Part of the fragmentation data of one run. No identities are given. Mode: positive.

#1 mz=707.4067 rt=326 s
143.0848 16
157.0612 11
169.0645 12
171.0456 20
171.0841 16
185.0638 11
199.0782 11
213.0906 65
217.0861 12
221.0860 11
229.0856 21
235.0789 16
239.1065 10
241.1267 11
244.1031 11
245.1163 100
246.1204 16
249.0876 16
257.1167 13
259.1346 11
266.1388 9
269.1174 13
297.1453 21
311.1646 10
335.1683 11
643.3504 19
675.3519 10
676.3779 13

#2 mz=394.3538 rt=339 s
134.0966 54
135.0995 4
251.1662 10
252.1653 3
322.2563 12
323.2609 15
394.3481 100

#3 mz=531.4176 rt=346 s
73.0290 9
77.0065 15
85.1018 11
97.1038 5
105.0001 100
106.0019 13
115.0231 9
123.0081 8
169.1959 8
273.1852 9
291.1997 6
345.2161 26
346.2091 7
363.2172 6
469.8036 5

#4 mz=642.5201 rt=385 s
171.0420 30
181.0630 12
183.0431 36
184.0482 11
185.0605 4
193.1009 13
197.0591 11
201.0538 4
215.0719 13
221.0972 22
239.1066 100
240.1068 12
271.1292 5
311.1656 5

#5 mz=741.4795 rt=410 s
307.1044 4
327.0768 10
383.1396 25
439.2051 40
440.2069 9
495.2661 70
496.2695 14
551.3283 34
552.3327 10
607.3937 57
608.3934 14
609.4014 5
663.4529 100
664.4576 26

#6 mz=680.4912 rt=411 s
251.0479 9
327.0776 22
383.1420 37
384.1470 12
439.2092 53
440.2134 14
495.2083 6
495.2695 84
496.2725 15
551.3300 42
552.3411 11
607.3928 55
608.3953 17
663.3875 5
663.4608 100
664.4596 23
665.4548 5

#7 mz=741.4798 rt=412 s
147.1213 8
251.0486 10
327.0775 20
383.1468 35
384.1375 5
439.2066 47
440.2079 20
495.2690 97
496.2703 19
497.2676 5
551.3319 48
552.3295 11
607.3956 57
608.4042 8
663.4545 100
664.4589 31
665.4657 4
685.4218 6

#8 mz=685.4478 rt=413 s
205.2002 3
232.0313 2
408.0455 1
525.3238 2
544.2268 3
598.4137 1
664.2617 3
667.5356 1
685.4419 100

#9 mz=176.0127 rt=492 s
76.9983 15
86.0049 39
86.9997 5
95.0097 100
96.0070 10
104.0148 42
107.0007 15
109.9875 6
116.0055 35
125.0118 14
146.0097 12

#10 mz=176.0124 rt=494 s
76.9998 10
85.9723 5
86.0040 21
86.9944 12
93.9371 4
95.0098 100
100.9818 7
104.0166 23
107.9867 7
109.0216 5
116.0058 23
118.0270 4
146.0112 6

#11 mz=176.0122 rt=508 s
76.9980 6
85.9601 5
86.0058 37
86.9935 23
88.0008 8
95.0104 100
96.0004 8
97.0092 12
99.9924 5
104.0138 28
107.0029 12
116.0055 36
116.1265 6
117.0025 9
137.0010 4
146.0058 9

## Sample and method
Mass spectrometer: Maxis II HD Bruker q-TOF
Study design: A spectral library of natural product standards from the NIH NGC collection, analysed by untargeted LC-MS/MS in positive ionization mode. Each run is a pooled well of pure compounds from a 96-well plate, so there are no experimental groups to compare.
Run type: standard
Study: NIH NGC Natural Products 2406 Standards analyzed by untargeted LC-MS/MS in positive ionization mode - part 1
